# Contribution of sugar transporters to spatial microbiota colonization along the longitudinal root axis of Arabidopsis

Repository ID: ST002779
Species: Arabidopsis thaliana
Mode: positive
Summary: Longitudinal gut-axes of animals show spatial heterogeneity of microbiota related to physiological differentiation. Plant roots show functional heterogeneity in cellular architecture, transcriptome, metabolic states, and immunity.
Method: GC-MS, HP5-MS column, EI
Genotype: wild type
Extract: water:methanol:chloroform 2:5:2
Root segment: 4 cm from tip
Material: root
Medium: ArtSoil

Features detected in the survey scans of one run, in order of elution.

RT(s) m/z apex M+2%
647 148.182 3.2e3 -
648 207.090 1.2e4 -
648 115.008 5.9e3 -
648 171.054 2.3e4 -
648 306.161 2.1e4 -
648 192.100 1.6e4 -
648 150.058 1.3e4 -
648 72.042 1.2e4 -
648 305.153 1.2e4 -
648 151.040 1.2e4 -
648 177.055 1.1e4 -
648 163.101 1.0e4 -
648 134.051 9.7e3 -
648 117.034 8.4e3 -
648 75.107 7.9e3 9
648 203.064 7.8e3 -
648 116.068 7.4e3 -
648 61.014 7.0e3 -
648 260.100 6.1e3 -
648 91.060 3.6e3 -
648 103.034 3.6e3 -
648 291.127 3.0e3 -
648 319.097 2.8e4 16
648 143.057 2.2e4 11
648 129.042 8.1e3 -
648 193.097 6.5e3 -
648 119.003 3.6e3 -
648 99.028 3.5e3 -
648 119.037 3.5e3 -
649 84.047 9.8e3 -
651 141.071 4.1e3 -
653 97.104 3.2e3 -
653 86.045 1.2e4 7
653 200.136 9.2e3 14
653 128.092 7.7e3 -
653 89.045 4.1e3 -
653 102.076 3.3e3 -
654 100.061 1.2e4 -
654 74.050 7.5e3 -
654 131.046 4.8e3 -
654 243.107 4.5e3 -
654 115.084 3.2e3 -
654 131.043 4.8e3 -
654 101.049 4.0e3 -
654 111.048 1.7e4 -
654 141.078 1.5e4 -
654 83.053 1.1e4 -
654 185.071 7.9e3 6
654 172.100 6.6e3 -
654 275.125 5.9e3 11
654 116.069 5.5e3 -
654 159.090 3.5e3 -
654 129.045 3.7e3 -
655 227.148 5.2e3 11
656 221.094 4.2e3 -
657 154.109 3.2e3 -
659 127.116 1.2e4 -
659 139.117 8.8e3 -
659 215.154 8.2e3 -
659 129.043 5.6e3 -
659 231.150 4.0e3 -
659 96.096 3.2e3 -
659 143.058 2.7e4 -
659 97.104 2.5e4 -
659 69.035 1.2e4 -
659 245.165 1.1e4 6
659 117.041 1.0e4 -
659 69.072 9.7e3 -
659 216.161 7.4e3 -
659 111.121 6.0e3 -
659 213.138 6.0e3 -
659 109.105 5.3e3 -
659 125.101 4.0e3 -
659 145.072 3.4e3 -
659 95.088 3.0e3 -
660 191.100 2.2e4 -
661 192.100 3.5e3 -
661 244.140 3.1e3 -
661 174.120 5.6e3 8
661 268.095 3.3e3 -
661 267.097 6.1e3 -
663 217.115 7.3e3 10
663 207.041 3.6e3 -
664 221.093 5.7e3 -
666 176.099 8.0e3 -
666 128.093 4.8e3 -
666 217.081 2.7e4 -
666 348.174 3.2e3 -
667 349.171 6.7e3 13
667 116.092 5.6e3 -
667 117.040 1.8e4 -
667 306.149 1.5e4 16
667 216.095 1.5e4 -
667 163.103 1.4e4 10
667 130.041 1.2e4 -
667 160.085 1.2e4 7
667 70.030 8.8e3 -
667 334.145 8.2e3 16
667 292.133 7.7e3 14
667 142.072 6.8e3 -
